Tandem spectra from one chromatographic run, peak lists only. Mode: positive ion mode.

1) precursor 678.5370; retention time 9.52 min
strong (>30%): 337.106 365.135
medium (5-30%): 117.091 173.151 175.132 231.194 283.261 291.218 336.764 338.108 366.142 367.138 561.942 676.454

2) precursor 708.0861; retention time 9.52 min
strong (>30%): 365.135 704.500 705.500 706.467
medium (5-30%): 107.088 173.156 309.280 323.288 359.765 366.139 551.323 704.000 704.999 705.995

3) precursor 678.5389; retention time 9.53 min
strong (>30%): 173.153 175.134 231.194 337.108 365.136
medium (5-30%): 115.112 117.090 227.197 233.174 255.238 283.270 291.220 366.139 663.452

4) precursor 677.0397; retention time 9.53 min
strong (>30%): 175.135 337.103 365.136 366.141
medium (5-30%): 117.090 173.155 174.158 231.194 233.172 283.264 289.237 291.217 675.472 675.517

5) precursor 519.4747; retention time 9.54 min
strong (>30%): 98.984 105.033 141.166 177.092 178.092 239.141 355.293 377.189 379.291 477.317
medium (5-30%): 123.943 323.826 379.208 396.121

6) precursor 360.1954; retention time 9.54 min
strong (>30%): 105.034 163.075
medium (5-30%): 91.055 106.031 107.967 109.968 162.898 164.078 343.187
weak (<5%): 76.008 115.058 132.987 165.075

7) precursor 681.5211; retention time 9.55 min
strong (>30%): 173.154 337.105 365.136 366.137 678.506 679.008 679.513
medium (5-30%): 115.110 231.198 233.174 241.202 289.239 291.217 298.740

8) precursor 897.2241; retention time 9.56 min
strong (>30%): 115.110 117.096 173.154 175.133 231.192 263.151 365.144 737.511 847.081 853.591 893.670 894.614 895.575 895.666

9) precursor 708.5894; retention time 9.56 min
strong (>30%): 365.136 705.495 706.473 706.973
medium (5-30%): 311.225 366.139 495.263 551.332 626.528 631.476 691.474 704.503 704.997 705.556

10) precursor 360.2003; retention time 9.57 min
strong (>30%): 105.033 163.075
medium (5-30%): 91.058 101.862 107.965 129.987 135.040 149.025 164.078 221.105 358.266
weak (<5%): 171.106

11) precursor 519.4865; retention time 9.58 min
strong (>30%): 105.034 177.091 379.294 477.307
medium (5-30%): 98.985 141.161 155.176 182.074 197.112 239.141 375.288 380.305 461.236 517.362

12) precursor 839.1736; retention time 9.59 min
strong (>30%): 115.112 173.154 174.157 231.194 233.173 236.082 311.299 371.251 703.440 830.234 835.556 836.558 837.548 837.631

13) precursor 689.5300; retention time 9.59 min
strong (>30%): 115.112 117.090 173.154 175.131 231.195 233.175 241.200 269.722 289.237 298.742 347.282 405.322 685.019
medium (5-30%): 308.244

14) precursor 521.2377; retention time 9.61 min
strong (>30%): 98.984 141.173 177.092 211.202 239.142 379.291 477.307 478.312 497.858 519.454
medium (5-30%): 95.086 179.101 251.048 275.880

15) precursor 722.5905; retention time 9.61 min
strong (>30%): 115.075 171.135 173.154 177.093 283.260 399.182 473.124 599.285 719.493 720.631
medium (5-30%): 199.171 231.197 343.423 705.509

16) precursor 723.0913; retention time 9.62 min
strong (>30%): 721.320
medium (5-30%): 115.111 173.154 175.134 721.531
weak (<5%): 117.092 133.085 233.175 283.263 337.106 411.312 599.301 720.510 720.634

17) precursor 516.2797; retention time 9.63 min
strong (>30%): 177.091
medium (5-30%): 98.984 105.034 123.044 178.094 223.151 233.131 276.134 377.196 379.296 477.310 478.322 499.228 501.227

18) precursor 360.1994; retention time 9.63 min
strong (>30%): 105.033 163.076
medium (5-30%): 164.077 165.080
weak (<5%): 107.968 127.912 158.012 191.902 229.102 358.371

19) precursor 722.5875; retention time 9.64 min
strong (>30%): 115.110 117.091 173.152 177.087 233.175 283.261 356.781 369.258 714.038 714.542 715.037 717.000 720.572 720.627

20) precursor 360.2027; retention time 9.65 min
strong (>30%): 163.075
medium (5-30%): 105.033 149.025 164.080
weak (<5%): 107.971 112.091 149.059 273.031

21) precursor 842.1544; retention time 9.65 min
strong (>30%): 173.154 838.636 839.138 839.637 840.136
medium (5-30%): 115.110 175.136 227.201 231.195 233.174 289.243 394.244 601.434 840.641

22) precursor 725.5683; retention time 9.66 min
strong (>30%): 722.553 723.055
medium (5-30%): 115.111 173.154 714.538 722.320 723.557 724.054
weak (<5%): 231.196 269.716 714.038 723.324

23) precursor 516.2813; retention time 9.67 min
strong (>30%): 177.091 377.194
medium (5-30%): 98.984 101.057 105.033 107.967 123.043 141.162 143.955 175.012 178.093 239.141 321.172 477.308

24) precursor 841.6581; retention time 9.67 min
strong (>30%): 838.639 839.138 839.640
medium (5-30%): 115.113 117.090 173.152 175.130 176.138 231.194 289.234 429.287 555.420 817.054 840.135

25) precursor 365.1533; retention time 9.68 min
strong (>30%): 164.083 207.139 243.097 244.094 293.908 327.186 349.280 363.182

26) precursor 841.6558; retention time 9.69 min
strong (>30%): 838.632 839.138 839.642 840.146
medium (5-30%): 115.112 117.091 173.152 175.135 227.204 231.196 233.174 311.220 356.785 672.619

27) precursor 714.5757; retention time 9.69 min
strong (>30%): 115.112 117.090 173.151 177.090 231.198 233.172 269.720 298.739 377.196
medium (5-30%): 178.092 249.203 323.258 327.761 712.543

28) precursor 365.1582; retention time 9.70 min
strong (>30%): 96.087 129.989 151.092 158.960 161.084 179.090 199.140 243.095 319.283 329.900 351.326 363.076 363.261

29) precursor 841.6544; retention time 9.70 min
strong (>30%): 173.154 838.633 839.137 839.637 840.140
medium (5-30%): 115.112 117.091 174.156 175.131 227.201 231.196 831.603 838.927 839.560

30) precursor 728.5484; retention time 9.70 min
strong (>30%): 725.030 725.533 726.034
medium (5-30%): 726.534 727.031
weak (<5%): 115.112 117.091 173.153 231.193 717.030

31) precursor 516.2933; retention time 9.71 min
strong (>30%): 177.091
medium (5-30%): 98.984 105.032 111.043 123.043 175.016 178.093 208.909 239.138 315.180 377.194 378.200 387.925 477.312

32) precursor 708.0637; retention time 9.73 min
strong (>30%): 227.203 365.137 706.526
medium (5-30%): 117.089 173.155 175.132 233.176 289.236 349.260 366.137 663.454 704.520 705.516 706.029

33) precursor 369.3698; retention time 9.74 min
strong (>30%): 90.977 129.066 147.117 148.118 161.133 163.152 176.152 177.161 236.176 247.232 263.119 273.257 287.272 367.142

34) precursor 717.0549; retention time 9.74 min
strong (>30%): 115.112 117.091 173.154 177.091 377.197 714.039 714.542 715.040 715.540
medium (5-30%): 231.196 233.177 298.737 299.240 378.200

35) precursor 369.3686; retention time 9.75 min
strong (>30%): 107.088 109.025 149.132 165.159 175.149 176.149 177.158 217.082 229.186 259.246 287.272 358.194 367.146 367.209

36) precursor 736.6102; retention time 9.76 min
strong (>30%): 115.112 227.200 256.232 733.019 733.515 734.013 734.538
medium (5-30%): 255.235 290.160 460.780 643.501 655.456 728.039 734.517

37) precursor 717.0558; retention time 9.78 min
strong (>30%): 115.111 173.154 231.196 377.197 714.038 714.540 715.041 715.545
medium (5-30%): 117.090 177.093 233.175 298.740 301.215 356.785

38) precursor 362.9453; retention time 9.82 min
strong (>30%): 90.975 105.037 106.037 107.971 158.965 163.076 164.078 165.076 226.954 243.096 319.942

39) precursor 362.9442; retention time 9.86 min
strong (>30%): 105.034 158.965 163.077 164.077 226.949
medium (5-30%): 125.099 129.989 137.129 149.020 171.137 280.103 347.310

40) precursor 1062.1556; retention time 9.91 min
strong (>30%): 141.114
medium (5-30%): 112.089 121.060 142.115 350.883 393.818 461.834 857.662 870.173 870.619 892.548 920.309

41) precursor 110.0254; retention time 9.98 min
strong (>30%): 99.013
medium (5-30%): 90.008 98.010 100.014

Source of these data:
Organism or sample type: Homo sapiens
Mass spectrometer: maXis
Material: skin swab
Study: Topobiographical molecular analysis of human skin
